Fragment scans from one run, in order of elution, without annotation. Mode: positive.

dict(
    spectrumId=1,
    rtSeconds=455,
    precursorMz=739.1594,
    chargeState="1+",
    MZ=[277.0009,397.0437,307.0122,198.9690,289.0009,234.9891,313.3422,496.4239,381.9040,94.9079,205.0970,74.0306],
    h=[1000,265,170,145,108,96,74,69,65,63,60,55]
)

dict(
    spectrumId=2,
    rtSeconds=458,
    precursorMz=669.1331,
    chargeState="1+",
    MZ=[224.0553,190.0323,259.0536,281.2486,178.0498,570.0460,191.9031,286.2163,89.0598],
    h=[1000,510,185,175,93,80,68,65,55]
)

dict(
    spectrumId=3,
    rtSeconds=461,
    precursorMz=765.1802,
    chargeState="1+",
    MZ=[365.1058,203.0527,185.0421,366.1090,423.0646],
    h=[1000,147,102,75,72]
)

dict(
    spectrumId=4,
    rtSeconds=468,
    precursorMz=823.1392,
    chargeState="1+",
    MZ=[365.1058,203.0531,185.0427,366.1111],
    h=[1000,220,112,63]
)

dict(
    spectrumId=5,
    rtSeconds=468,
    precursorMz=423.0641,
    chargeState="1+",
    MZ=[365.1059,203.0527,185.0422,366.1075],
    h=[1000,407,197,52]
)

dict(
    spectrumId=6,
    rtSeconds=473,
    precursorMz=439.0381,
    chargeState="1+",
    MZ=[96.9219,365.1053,203.0529,381.0793,185.0422,174.9454,119.9227,81.0697,173.1632],
    h=[1000,368,168,96,73,48,41,41,41]
)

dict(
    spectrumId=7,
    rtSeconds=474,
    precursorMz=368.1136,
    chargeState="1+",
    MZ=[205.0574,203.0528,368.1140,204.0565,185.0424,187.0465,186.0455,206.0609],
    h=[1000,796,618,414,408,347,236,120]
)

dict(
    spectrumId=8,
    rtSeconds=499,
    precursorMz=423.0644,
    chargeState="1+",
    MZ=[365.1062,203.0529,185.0424,366.1092,80.9483],
    h=[1000,414,225,47,46]
)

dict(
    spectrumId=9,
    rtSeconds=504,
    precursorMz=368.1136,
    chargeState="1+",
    MZ=[205.0574,203.0527,185.0423,368.1138,204.0562,187.0468,186.0462,206.0608,188.0499],
    h=[1000,988,588,568,472,411,167,137,75]
)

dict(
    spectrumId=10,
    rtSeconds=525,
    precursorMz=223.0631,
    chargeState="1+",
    MZ=[223.0627,119.0495,81.0337,93.0700,184.9029,135.0436,170.1216,97.0284,113.0594,106.0786,134.0268,59.9078],
    h=[1000,293,287,233,232,222,209,208,206,198,180,167]
)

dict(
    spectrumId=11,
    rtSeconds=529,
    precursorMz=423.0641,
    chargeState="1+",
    MZ=[365.1059,203.0528,185.0422,366.1082],
    h=[1000,369,207,74]
)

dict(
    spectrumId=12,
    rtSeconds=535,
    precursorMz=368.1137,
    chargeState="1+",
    MZ=[205.0574,203.0528,368.1141,185.0422,204.0564,187.0468,186.0458,206.0616,188.0505],
    h=[1000,720,553,381,361,326,172,109,47]
)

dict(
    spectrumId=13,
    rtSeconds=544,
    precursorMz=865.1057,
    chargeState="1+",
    MZ=[365.1060,203.0527,185.0422,278.7002,545.4821,169.8162,53.0120],
    h=[1000,285,130,47,44,43,42]
)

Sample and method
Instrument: Q Exactive
Run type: standard
Treatment: iron added
Title: Cheese culture extracts 20190516
MassIVE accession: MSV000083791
